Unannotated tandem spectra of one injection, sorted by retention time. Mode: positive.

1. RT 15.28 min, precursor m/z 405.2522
107.9672:19 112.0461:25 113.0399:17 119.0830:52 120.0862:18 127.0313:16 142.0602:66 143.0658:17 158.0453:15 171.0628:28 172.0580:18 196.1093:100 197.1122:31 199.0986:14 208.1340:15 212.1710:16 213.2623:14 232.0884:14 255.1023:14 284.2590:32 289.1201:17 292.1359:22 293.1308:64 318.2415:20 331.2149:24 334.9088:14 336.2506:29 347.2193:28 350.2173:18 350.2517:19 360.2502:21 362.2611:17 362.8939:16 391.2231:27 403.2515:17 403.2862:16

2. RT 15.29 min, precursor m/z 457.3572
118.9700:61 129.9844:29 137.1279:18 147.0047:16 161.0151:15 166.1212:18 181.0929:27 193.1149:15 195.1558:18 199.0980:15 210.1080:15 219.1676:20 219.9858:15 227.1281:16 283.2587:19 283.9496:18 289.2541:16 302.2334:52 302.2573:50 306.2365:16 311.2849:15 313.1029:15 315.1129:19 316.1716:15 318.2662:18 320.2560:47 323.1217:15 331.1291:24 347.0952:16 350.2284:23 352.2476:16 373.1541:15 387.2609:18 401.2445:23 455.1942:25 455.3621:100

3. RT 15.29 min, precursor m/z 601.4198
112.0389:4 129.9824:6 177.1106:7 191.0715:4 240.9033:4 318.2321:8 321.2857:4 411.2348:6 474.4416:4 555.3445:5 597.8320:5 599.3239:6 599.3661:4 599.4436:100

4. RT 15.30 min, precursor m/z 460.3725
97.1012:5 119.0843:4 125.1367:5 129.9833:6 135.0776:6 217.0849:4 275.2036:4 289.0676:4 290.2043:4 302.2517:21 318.2411:7 320.2552:10 457.3280:5 457.3945:6 458.2743:16 458.3545:100 458.4463:7 460.3693:7

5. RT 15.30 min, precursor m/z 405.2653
109.0964:1 112.0442:2 119.0845:6 127.0335:1 129.9868:2 132.9842:1 142.0574:3 149.0809:1 157.0656:1 169.0464:1 180.9543:1 184.9731:1 190.1532:1 196.1125:9 197.1173:1 199.0866:1 204.0610:1 219.1637:1 243.1025:1 246.1151:1 255.1944:1 280.7145:1 283.2717:1 284.2772:2 287.1465:1 292.1229:1 293.1353:4 293.1778:2 333.1872:1 336.2043:1 347.2190:1 360.2094:1 361.4108:1 403.2211:2 403.2812:2 405.2596:100

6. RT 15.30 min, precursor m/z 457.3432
118.9792:1 170.9650:1 197.0113:1 200.1963:1 219.1295:1 219.9960:1 227.2283:1 257.2706:1 280.9447:1 287.1480:1 302.2402:2 302.2858:1 313.1563:1 317.1415:1 320.2139:1 320.2548:2 320.2917:1 321.2465:1 329.1002:1 331.0935:1 411.2194:1 451.4215:1 455.3602:4 457.3484:100

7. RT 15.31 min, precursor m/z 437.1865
120.0791:38 121.1051:82 132.0853:41 132.1005:64 135.0043:38 135.1202:68 140.0612:36 148.0182:36 156.0961:36 156.9885:34 158.0234:43 158.9626:38 172.0235:55 188.0148:42 200.0645:52 212.0704:38 232.0943:100 233.0879:40 235.0309:35 245.0417:42 249.1541:38 261.1751:37 303.1082:65 303.1523:56 305.1620:35 325.1830:35 327.1073:35 334.1771:42 367.1851:43 369.2192:35 394.9191:39 420.1895:39 433.8052:36 435.2197:61 435.2821:60 435.3461:47

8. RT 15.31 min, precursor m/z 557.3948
133.0837:3 555.4199:51 557.4012:100

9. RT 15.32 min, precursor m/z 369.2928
99.1130:7 123.0793:7 127.1428:7 129.9884:10 139.1049:7 151.0915:11 155.1021:6 158.0973:7 160.1179:7 161.0047:9 172.2077:6 184.9713:7 188.9976:10 195.0031:8 196.1762:8 197.1357:10 198.1249:8 199.1414:15 200.2053:8 215.0672:8 218.9222:8 232.0920:10 244.0878:9 252.1622:7 259.0653:9 270.2854:7 281.0498:7 283.2635:12 314.1396:8 324.3257:44 325.3338:12 325.3704:8 326.3356:13 352.2262:6 367.2069:8 369.2932:100

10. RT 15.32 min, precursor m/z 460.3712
121.0632:4 158.9635:4 302.2388:11 303.2487:7 458.2746:16 458.3524:100

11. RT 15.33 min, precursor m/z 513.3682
283.2603:5 511.3958:72 513.3757:100

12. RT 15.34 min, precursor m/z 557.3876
133.0877:9 555.4212:100

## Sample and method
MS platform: compact
Preparation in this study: Cultures grown on Cheese Curd Agar, extracted with acetonitrile, analysed by LC-MS/MS on a Bruker compact instrument.
This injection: extract: acetonitrile; method: LC-MS/MS, Bruker compact; run type: medium control; medium: Cheese Curd Agar
Study: 20200304 WT laeA P.solitum extracts
MassIVE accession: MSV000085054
